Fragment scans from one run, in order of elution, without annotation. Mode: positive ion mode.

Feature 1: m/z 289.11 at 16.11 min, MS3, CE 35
- ++++ [70-100%]: 271.077
- +++ [30-70%]: 253.116	261.054
- ++ [10-30%]: 126.929	145.024	169.105	175.068	211.004	219.161	222.963	229.036	235.126	241.093	243.076	247.396
- + [0-10%]: 97.092	227.156	245.107

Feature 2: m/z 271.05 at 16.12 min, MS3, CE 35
- ++++ [70-100%]: 253.065
- ++ [10-30%]: 99.028	139.040	207.024	225.156	234.991	241.129	243.166
- + [0-10%]: 96.893	110.922	161.008	162.957	173.149	181.217	194.943	216.730	224.529	226.951

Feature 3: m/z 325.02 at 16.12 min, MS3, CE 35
- ++++ [70-100%]: 205.118	259.059	271.001	307.141
- +++ [30-70%]: 181.095	202.857	229.031	289.008
- ++ [10-30%]: 94.873	174.979	198.846	227.234	234.779	250.995	255.444	279.168	294.995	297.206

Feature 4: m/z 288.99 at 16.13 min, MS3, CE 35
- ++++ [70-100%]: 271.211
- +++ [30-70%]: 229.164
- ++ [10-30%]: 169.132	253.363

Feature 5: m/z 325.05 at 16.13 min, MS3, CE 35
- ++++ [70-100%]: 240.734	289.000
- ++ [10-30%]: 259.041

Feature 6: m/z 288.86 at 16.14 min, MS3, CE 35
- ++++ [70-100%]: 195.053	211.057
- +++ [30-70%]: 220.552	249.037

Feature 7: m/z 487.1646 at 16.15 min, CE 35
- ++++ [70-100%]: 324.922
- ++ [10-30%]: 289.035
- + [0-10%]: 288.309	306.963	450.938	469.108

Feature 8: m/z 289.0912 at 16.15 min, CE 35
- ++++ [70-100%]: 271.015
- +++ [30-70%]: 126.994	253.063
- ++ [10-30%]: 144.906	162.861	210.954	222.970	243.004
- + [0-10%]: 199.134	225.004	235.048	240.989	261.064	280.077

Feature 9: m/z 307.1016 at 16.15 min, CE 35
- ++++ [70-100%]: 288.988
- +++ [30-70%]: 271.004
- ++ [10-30%]: 144.976	162.870	229.135	241.007	253.070	261.046
- + [0-10%]: 126.886	199.037	217.041	243.074	258.965	278.952

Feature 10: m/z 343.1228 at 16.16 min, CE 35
- ++++ [70-100%]: 325.148
- +++ [30-70%]: 324.187	325.853
- ++ [10-30%]: 223.109	225.174	234.955	244.217	271.255	283.285	288.997	289.880	306.935
- + [0-10%]: 253.001	259.090	274.050	288.141	294.188	315.199

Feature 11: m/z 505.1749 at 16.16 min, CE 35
- ++++ [70-100%]: 488.231
- ++ [10-30%]: 181.948	325.849	362.251
- + [0-10%]: 174.005	175.055	176.954	335.298	344.134	380.347	415.931

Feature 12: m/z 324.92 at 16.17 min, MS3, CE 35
- ++++ [70-100%]: 288.983
- +++ [30-70%]: 229.074	271.181	288.362
- ++ [10-30%]: 162.400	163.136	191.001	206.882	258.981	307.003
- + [0-10%]: 217.151

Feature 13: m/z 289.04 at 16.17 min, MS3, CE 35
- ++++ [70-100%]: 133.109	271.290
- +++ [30-70%]: 106.645

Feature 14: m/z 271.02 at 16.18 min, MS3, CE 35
- ++++ [70-100%]: 253.186
- ++ [10-30%]: 126.913	193.221	205.118	223.007	224.824	243.089
- + [0-10%]: 94.971	148.918	156.990	181.146	213.103	217.394	227.026	235.380

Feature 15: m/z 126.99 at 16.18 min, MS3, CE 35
- ++++ [70-100%]: 99.148	108.886

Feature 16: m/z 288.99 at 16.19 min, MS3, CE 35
- ++++ [70-100%]: 271.021
- +++ [30-70%]: 252.889
- ++ [10-30%]: 165.003	173.062	203.166	211.180	222.989	228.968	241.090	243.001	261.067
- + [0-10%]: 126.855	145.197	149.037	193.133	200.988	225.081	233.187

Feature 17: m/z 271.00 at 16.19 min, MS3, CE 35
- ++++ [70-100%]: 252.976
- ++ [10-30%]: 126.879	183.019	210.888	224.970	235.171	241.041
- + [0-10%]: 169.003	172.833	184.742	213.134	223.375	229.188

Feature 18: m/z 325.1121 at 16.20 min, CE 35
- ++++ [70-100%]: 288.800
- ++ [10-30%]: 162.966	258.962	270.996	306.947
- + [0-10%]: 144.941	252.955

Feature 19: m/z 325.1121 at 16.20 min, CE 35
- ++++ [70-100%]: 289.925
- ++ [10-30%]: 271.960
- + [0-10%]: 163.948	253.990	259.797	269.150	308.085

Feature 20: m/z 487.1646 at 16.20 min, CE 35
- ++++ [70-100%]: 324.967
- ++ [10-30%]: 288.977
- + [0-10%]: 271.028	307.144	451.265

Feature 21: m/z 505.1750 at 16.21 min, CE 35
- ++++ [70-100%]: 324.837	486.747
- +++ [30-70%]: 487.443	488.080
- ++ [10-30%]: 153.972	289.305	360.193	385.407	414.393	469.304
- + [0-10%]: 259.324	260.296	432.342	436.970	460.233	463.482	475.248

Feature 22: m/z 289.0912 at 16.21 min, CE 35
- ++++ [70-100%]: 271.021
- +++ [30-70%]: 127.057	252.965
- ++ [10-30%]: 144.971	210.989	222.980	241.087	243.031
- + [0-10%]: 162.940	181.001	193.003	199.124	207.098	224.994	228.883	261.138

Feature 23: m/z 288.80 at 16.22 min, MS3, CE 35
- ++++ [70-100%]: 253.025	271.028
- ++ [10-30%]: 144.769	156.964	207.085	224.955
- + [0-10%]: 110.889	115.109	122.729	126.990	129.003	223.066	243.111	259.048

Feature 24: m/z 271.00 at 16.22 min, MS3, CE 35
- ++++ [70-100%]: 241.100	253.044
- +++ [30-70%]: 126.886	145.151	193.057	235.184
- ++ [10-30%]: 96.939	172.732	174.974	179.084	181.070	207.101	217.160	223.244
- + [0-10%]: 152.974	166.916	177.074	196.824

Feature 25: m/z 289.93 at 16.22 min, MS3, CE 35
- ++++ [70-100%]: 271.954
- +++ [30-70%]: 244.014	253.982
- ++ [10-30%]: 114.828

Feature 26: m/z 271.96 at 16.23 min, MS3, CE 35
- ++++ [70-100%]: 253.810
- ++ [10-30%]: 149.001	174.785	242.141

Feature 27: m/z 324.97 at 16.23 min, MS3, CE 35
- ++++ [70-100%]: 288.985
- + [0-10%]: 162.919	240.749	247.274	253.147	258.528	271.116

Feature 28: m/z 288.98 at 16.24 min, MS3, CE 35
- ++++ [70-100%]: 270.904
- +++ [30-70%]: 127.010	186.740

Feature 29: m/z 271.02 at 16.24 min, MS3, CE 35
- ++++ [70-100%]: 253.034
- +++ [30-70%]: 127.011	241.230
- ++ [10-30%]: 82.897	97.011	105.267	151.175	163.027	167.267	172.378	191.181	193.089	196.961	206.955	235.099
- + [0-10%]: 94.793	109.038	223.181

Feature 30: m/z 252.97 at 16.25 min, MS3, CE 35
- ++++ [70-100%]: 225.011	235.036
- +++ [30-70%]: 126.883
- ++ [10-30%]: 99.013	109.105	139.202	160.828	164.865	166.998	195.051	196.978	209.038	217.061	222.964
- + [0-10%]: 95.010	122.747	177.271	188.744

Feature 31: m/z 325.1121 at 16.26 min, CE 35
- ++++ [70-100%]: 288.811
- ++ [10-30%]: 162.876	258.763	270.973	307.040
- + [0-10%]: 144.970	253.033

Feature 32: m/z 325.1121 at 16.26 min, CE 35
- ++++ [70-100%]: 289.845
- ++ [10-30%]: 259.896	272.112	308.125
- + [0-10%]: 162.932	163.985	253.980	269.274

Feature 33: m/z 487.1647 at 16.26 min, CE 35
- ++++ [70-100%]: 324.993
- ++ [10-30%]: 288.886	468.985
- + [0-10%]: 270.993	307.037	451.073

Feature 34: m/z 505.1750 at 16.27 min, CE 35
- ++++ [70-100%]: 325.261	486.468
- +++ [30-70%]: 343.085	467.817	477.220	487.254
- ++ [10-30%]: 183.016	201.029	225.013	259.007	416.276	444.276	445.417
- + [0-10%]: 288.827	342.293	388.261	401.328	438.816

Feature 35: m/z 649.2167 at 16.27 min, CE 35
- ++++ [70-100%]: 324.970
- ++ [10-30%]: 288.833	486.750	635.960
- + [0-10%]: 223.015	307.203	395.210	504.863	631.066

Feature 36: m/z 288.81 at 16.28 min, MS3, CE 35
- ++++ [70-100%]: 253.164	271.192
- +++ [30-70%]: 144.890	243.206
- ++ [10-30%]: 142.404	162.964	169.024	170.940	189.048	193.052	203.187	211.119	235.136
- + [0-10%]: 101.068	126.893	198.839	205.040	225.065

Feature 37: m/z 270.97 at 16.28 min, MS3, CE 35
- ++++ [70-100%]: 241.088	253.045
- +++ [30-70%]: 126.968	235.016
- ++ [10-30%]: 98.984	111.010	129.112	145.014	164.934	181.084	193.102	207.099	210.952	225.228
- + [0-10%]: 169.113	188.906	205.034	223.145

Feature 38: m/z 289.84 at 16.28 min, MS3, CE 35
- ++++ [70-100%]: 272.186
- +++ [30-70%]: 117.940	129.934	261.800
- ++ [10-30%]: 179.255	223.126	243.219

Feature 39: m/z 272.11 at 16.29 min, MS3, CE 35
- ++++ [70-100%]: 254.056
- +++ [30-70%]: 224.258	236.140	241.946
- ++ [10-30%]: 110.727	126.975	128.057	162.054	193.881	208.221	211.984	213.404	226.225
- + [0-10%]: 145.129	154.116	160.127	166.015

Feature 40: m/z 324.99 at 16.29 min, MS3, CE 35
- ++++ [70-100%]: 288.646
- +++ [30-70%]: 252.789	270.888	289.251
- ++ [10-30%]: 162.705	211.085	241.109	258.420	259.062
- + [0-10%]: 161.579	205.146	228.820	257.256

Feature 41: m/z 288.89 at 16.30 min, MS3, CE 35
- ++++ [70-100%]: 271.015

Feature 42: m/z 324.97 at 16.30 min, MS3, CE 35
- ++++ [70-100%]: 253.026
- +++ [30-70%]: 127.066	307.286

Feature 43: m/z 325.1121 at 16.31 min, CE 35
- ++++ [70-100%]: 288.800
- ++ [10-30%]: 162.874	258.804	270.962	306.924
- + [0-10%]: 144.886	253.124

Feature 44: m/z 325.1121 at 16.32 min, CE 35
- ++++ [70-100%]: 289.898
- ++ [10-30%]: 259.911	271.999	289.288	308.038
- + [0-10%]: 145.935	162.933	163.959	254.018	268.056	269.190

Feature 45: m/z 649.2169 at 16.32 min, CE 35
- ++++ [70-100%]: 324.942
- ++ [10-30%]: 288.883	486.672
- + [0-10%]: 270.792	338.059	485.673	541.350	595.303	630.986	635.685

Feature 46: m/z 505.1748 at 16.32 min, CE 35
- ++++ [70-100%]: 487.503
- +++ [30-70%]: 343.011	488.740
- ++ [10-30%]: 246.855	280.038	289.225	308.192	325.004	379.071	389.189	414.449	434.367	469.292
- + [0-10%]: 141.948	258.184	315.312	384.224	459.156

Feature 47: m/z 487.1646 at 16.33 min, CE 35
- ++++ [70-100%]: 325.986
- +++ [30-70%]: 324.912	452.058
- ++ [10-30%]: 288.257	289.281	290.048	362.431	469.857	470.493
- + [0-10%]: 163.986	164.958	272.037	309.205	336.800	378.152	420.696	439.328	444.456

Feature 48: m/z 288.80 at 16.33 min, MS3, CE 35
- ++++ [70-100%]: 253.088	271.044
- ++ [10-30%]: 122.993	123.850	127.001	133.268	162.785	179.075	203.031	222.819	225.130	229.173	240.930	242.985
- + [0-10%]: 168.933	215.154	234.887	261.132

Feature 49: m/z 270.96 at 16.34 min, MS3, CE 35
- ++++ [70-100%]: 252.988
- +++ [30-70%]: 126.851	235.169	241.085
- ++ [10-30%]: 95.074	99.048	144.885	162.963	181.025	193.061
- + [0-10%]: 110.905	129.114	169.094	179.044	204.985	212.986	217.053	224.588

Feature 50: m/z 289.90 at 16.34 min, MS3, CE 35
- ++++ [70-100%]: 253.907	271.505
- +++ [30-70%]: 127.949	144.939	210.078	230.190	234.685	272.255
- ++ [10-30%]: 118.086	128.554	146.975

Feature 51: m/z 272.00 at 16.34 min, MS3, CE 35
- ++++ [70-100%]: 242.242	254.131
- +++ [30-70%]: 96.966	123.174	127.977	136.108	145.078	150.470	164.225	226.001
- ++ [10-30%]: 99.896	166.035	182.214	188.119	194.110

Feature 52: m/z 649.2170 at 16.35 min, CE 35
- ++++ [70-100%]: 325.032
- +++ [30-70%]: 288.910
- ++ [10-30%]: 271.104	486.831
- + [0-10%]: 205.090	253.036

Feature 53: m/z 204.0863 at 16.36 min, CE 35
- ++++ [70-100%]: 167.936
- +++ [30-70%]: 113.992	125.927	185.998
- ++ [10-30%]: 95.872	137.941	143.953	155.973
- + [0-10%]: 145.038	150.031

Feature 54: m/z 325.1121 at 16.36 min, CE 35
- ++++ [70-100%]: 291.098
- +++ [30-70%]: 288.764	309.126
- ++ [10-30%]: 255.179	261.112	271.075	272.978
- + [0-10%]: 144.845	163.077	164.947	182.991	218.747	223.032	229.065	249.054	281.032	285.137	299.154

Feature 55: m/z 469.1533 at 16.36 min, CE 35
- ++++ [70-100%]: 307.026	324.981	451.347
- +++ [30-70%]: 288.936	450.739
- ++ [10-30%]: 271.227	432.757
- + [0-10%]: 144.956	162.859	181.172	253.226	261.185	274.181	327.070	349.098	387.938	403.109	433.396

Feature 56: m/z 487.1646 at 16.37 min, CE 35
- ++++ [70-100%]: 326.075
- +++ [30-70%]: 289.759	324.987	398.001
- ++ [10-30%]: 145.106	236.233	254.182	361.920	397.009	434.085	451.830	469.858
- + [0-10%]: 181.979	241.057	308.159	368.143	378.141	442.307

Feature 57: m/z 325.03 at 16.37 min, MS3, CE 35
- ++++ [70-100%]: 260.729	288.769
- +++ [30-70%]: 144.890	270.971
- ++ [10-30%]: 258.666

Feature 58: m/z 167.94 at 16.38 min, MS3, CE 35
- ++++ [70-100%]: 109.935
- +++ [30-70%]: 126.014	150.042
- ++ [10-30%]: 137.969	140.007
- + [0-10%]: 121.965	126.979

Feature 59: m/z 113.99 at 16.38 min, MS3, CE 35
- ++++ [70-100%]: 95.960

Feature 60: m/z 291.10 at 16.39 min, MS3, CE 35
- ++++ [70-100%]: 273.180
- +++ [30-70%]: 231.047	243.329	245.001
- ++ [10-30%]: 128.759	181.054	214.134	227.267	228.806	234.961	247.267	263.347
- + [0-10%]: 151.243	187.171	193.238	214.907	254.784

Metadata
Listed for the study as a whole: food metagenome, blank sample
Acquired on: LTQ-FT (Thermo Fisher Scientific)
Run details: organism: food metagenome; food: Honey
Project: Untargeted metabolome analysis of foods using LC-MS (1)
